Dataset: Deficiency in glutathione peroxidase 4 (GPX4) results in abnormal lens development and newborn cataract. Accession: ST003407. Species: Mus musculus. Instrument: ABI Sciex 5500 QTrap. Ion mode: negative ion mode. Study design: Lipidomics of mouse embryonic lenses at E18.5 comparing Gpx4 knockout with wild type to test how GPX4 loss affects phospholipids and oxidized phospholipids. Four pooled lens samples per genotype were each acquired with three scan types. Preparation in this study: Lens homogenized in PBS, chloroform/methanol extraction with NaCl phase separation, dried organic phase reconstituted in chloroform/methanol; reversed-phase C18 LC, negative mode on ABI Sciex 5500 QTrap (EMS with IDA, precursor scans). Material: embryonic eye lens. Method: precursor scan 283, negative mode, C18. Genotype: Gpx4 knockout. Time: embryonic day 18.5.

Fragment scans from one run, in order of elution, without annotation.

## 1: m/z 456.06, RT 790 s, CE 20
strong [above 30% of base peak]: 395.98, 435.92, 455.94 | medium [5-30%]: 291.99, 301.94, 305.97, 310.19, 311.97, 316.02, 324.06, 328.01, 330.03, 332.01, 333.98, 335.99, 348.02, 352.08, 355.98, 368.04, 371.96, 375.97, 391.94, 410.21, 412.09, 415.96 | weak [below 5%]: 119.10, 263.95, 308.01

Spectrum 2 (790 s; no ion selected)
strong [above 30% of base peak]: 744.91 | medium [5-30%]: 702.84, 728.83, 768.53, 794.06, 805.93 | weak [below 5%]: 508.69, 718.29, 772.85, 790.40, 832.50, 855.14

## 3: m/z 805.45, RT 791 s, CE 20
strong [above 30% of base peak]: 745.41 | medium [5-30%]: 255.25, 256.24, 281.26, 282.27, 480.20, 481.23, 506.25, 507.16, 744.39 | weak [below 5%]: 463.16

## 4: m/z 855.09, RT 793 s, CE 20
strong [above 30% of base peak]: 303.20 | medium [5-30%]: 304.27, 331.30, 356.94, 690.98, 795.50, 814.94

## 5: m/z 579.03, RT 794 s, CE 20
strong [above 30% of base peak]: 309.00, 354.95, 375.01, 390.95, 394.98, 414.91, 432.91, 438.93, 458.91, 498.91, 578.90 | medium [5-30%]: 299.05, 326.94, 329.09, 351.00, 358.92, 368.93, 372.90, 392.87, 396.90, 405.10, 418.98, 434.90, 453.18, 471.02, 478.89, 518.82, 559.02

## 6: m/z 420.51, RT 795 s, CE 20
strong [above 30% of base peak]: 316.97, 320.96, 332.99, 336.95, 340.96, 360.98, 380.92, 400.93 | medium [5-30%]: 163.04, 232.99, 236.99, 240.12, 257.04, 268.99, 276.97, 296.97, 297.45, 300.95, 302.42, 306.92, 315.04, 317.51, 328.98, 352.98, 354.87, 357.02, 373.08, 392.90

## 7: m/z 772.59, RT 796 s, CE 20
strong [above 30% of base peak]: 309.29, 462.26, 772.40 | medium [5-30%]: 281.23, 282.27, 310.31, 311.26, 327.25, 333.03, 337.34, 347.05, 392.90, 444.25, 446.94, 468.99, 470.93, 524.94, 548.93, 588.94, 608.93, 612.89, 628.86, 632.89, 648.95, 712.85, 720.43, 752.86, 772.87

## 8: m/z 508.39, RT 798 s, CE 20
strong [above 30% of base peak]: 324.98, 364.87, 408.90, 447.96, 468.91, 487.89, 488.91 | medium [5-30%]: 304.11, 305.01, 317.99, 321.00, 324.01, 327.03, 339.95, 348.95, 356.97, 384.93, 388.95, 400.97, 402.88, 404.11, 404.92, 407.94, 423.01, 428.93, 429.16, 448.89, 467.92

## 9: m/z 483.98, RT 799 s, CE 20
strong [above 30% of base peak]: 320.00, 339.99, 423.91, 443.94, 463.92, 483.96 | medium [5-30%]: 298.03, 300.00, 304.00, 316.05, 317.94, 323.95, 328.01, 329.95, 332.04, 335.96, 354.03, 355.96, 357.98, 360.00, 363.97, 377.95, 379.98, 382.33, 383.93, 397.96, 404.01, 424.48

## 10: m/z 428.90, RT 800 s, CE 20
strong [above 30% of base peak]: 368.95, 388.96, 408.95, 428.96 | medium [5-30%]: 245.01, 284.91, 303.00, 304.98, 308.96, 321.05, 323.04, 324.97, 329.00, 341.08, 343.00, 344.96, 349.00, 380.97, 409.34 | weak [below 5%]: 216.95, 225.08, 255.01, 265.01, 293.06, 297.14, 298.98, 360.94, 365.00

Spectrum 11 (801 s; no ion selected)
strong [above 30% of base peak]: 745.19, 766.75 | medium [5-30%]: 403.57, 426.64, 450.82, 602.75, 717.14, 729.50, 789.50, 795.43, 805.90, 821.18, 832.23, 856.87

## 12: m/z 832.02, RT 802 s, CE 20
strong [above 30% of base peak]: 281.22, 282.25, 307.35, 506.18, 771.54, 772.44 | medium [5-30%]: 283.24, 308.23, 309.26, 390.11, 393.97, 507.27, 508.29, 509.26, 565.95, 569.85, 627.97, 631.96, 667.96, 731.81, 812.05, 831.93 | weak [below 5%]: 310.33, 374.92, 391.23, 403.09, 459.93, 574.92
